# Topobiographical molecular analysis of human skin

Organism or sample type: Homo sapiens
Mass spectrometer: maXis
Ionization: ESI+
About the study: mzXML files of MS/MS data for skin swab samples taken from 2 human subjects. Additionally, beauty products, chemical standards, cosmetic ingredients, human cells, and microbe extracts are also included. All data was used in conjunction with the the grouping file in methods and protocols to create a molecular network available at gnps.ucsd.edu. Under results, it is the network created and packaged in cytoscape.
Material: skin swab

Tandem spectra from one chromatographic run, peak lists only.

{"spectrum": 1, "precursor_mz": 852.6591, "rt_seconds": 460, "productMz": [168.104, 321.278, 557.007, 615.372, 621.416, 760.574, 766.747, 848.658, 849.670, 851.044], "y": [23, 34, 25, 22, 25, 83, 23, 100, 32, 26]}

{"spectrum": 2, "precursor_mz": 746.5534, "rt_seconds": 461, "productMz": [133.086, 290.126, 301.221, 309.273, 311.283, 460.269, 463.252, 553.357, 743.512, 744.576], "y": [52, 55, 59, 95, 55, 57, 57, 61, 59, 100]}

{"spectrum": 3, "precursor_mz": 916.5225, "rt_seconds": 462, "productMz": [105.035, 123.044, 177.090, 201.114, 341.938, 377.197, 577.297, 599.285, 677.971, 789.982], "y": [74, 26, 100, 30, 26, 46, 35, 33, 47, 50]}

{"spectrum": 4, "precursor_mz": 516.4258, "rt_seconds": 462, "productMz": [107.966, 145.123, 221.133, 239.093, 243.134, 311.227, 354.248, 381.214, 395.231, 439.242], "y": [89, 70, 85, 70, 74, 78, 78, 100, 89, 74]}

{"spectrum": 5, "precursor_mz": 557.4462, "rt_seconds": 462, "productMz": [133.085, 225.045, 299.057, 371.103, 373.098, 538.435, 548.900, 549.398, 554.459, 555.470], "y": [46, 31, 34, 54, 45, 34, 55, 89, 100, 43]}

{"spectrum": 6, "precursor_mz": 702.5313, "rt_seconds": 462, "productMz": [111.039, 193.087, 217.148, 311.282, 338.099, 365.132, 419.329, 512.282, 525.283, 700.516], "y": [41, 41, 48, 46, 48, 70, 52, 93, 43, 100]}

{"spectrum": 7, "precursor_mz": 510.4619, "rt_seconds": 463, "productMz": [133.086, 177.112, 191.103, 221.136, 283.175, 299.296, 343.316, 493.410, 494.411, 495.415], "y": [24, 11, 7, 9, 45, 14, 8, 100, 33, 9]}

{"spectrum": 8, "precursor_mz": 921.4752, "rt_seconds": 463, "productMz": [229.920, 247.933, 250.915, 321.928, 433.941, 453.949, 545.954, 565.958, 677.975, 789.992], "y": [18, 35, 20, 51, 28, 23, 26, 46, 55, 100]}

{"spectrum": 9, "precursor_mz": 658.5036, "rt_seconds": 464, "productMz": [133.083, 177.115, 243.180, 399.275, 415.235, 628.132, 650.474, 654.519, 655.504, 656.490], "y": [95, 81, 62, 62, 78, 70, 100, 70, 68, 78]}

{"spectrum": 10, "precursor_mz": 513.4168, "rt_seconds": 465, "productMz": [133.086, 177.089, 395.229, 504.872, 505.376, 505.879, 506.380, 507.355, 507.849, 511.353], "y": [21, 10, 10, 100, 55, 18, 18, 18, 20, 11]}

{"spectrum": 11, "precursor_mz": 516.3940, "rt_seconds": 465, "productMz": [133.085, 504.874, 505.378, 505.874, 506.881, 507.349, 507.852, 513.389, 513.887, 514.392], "y": [21, 43, 65, 27, 17, 46, 29, 51, 100, 29]}

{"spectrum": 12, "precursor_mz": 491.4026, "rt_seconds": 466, "productMz": [265.162, 313.312, 362.221, 474.349, 482.862, 483.363, 483.863, 484.362, 485.339, 485.839], "y": [9, 10, 13, 12, 100, 71, 16, 11, 37, 28]}
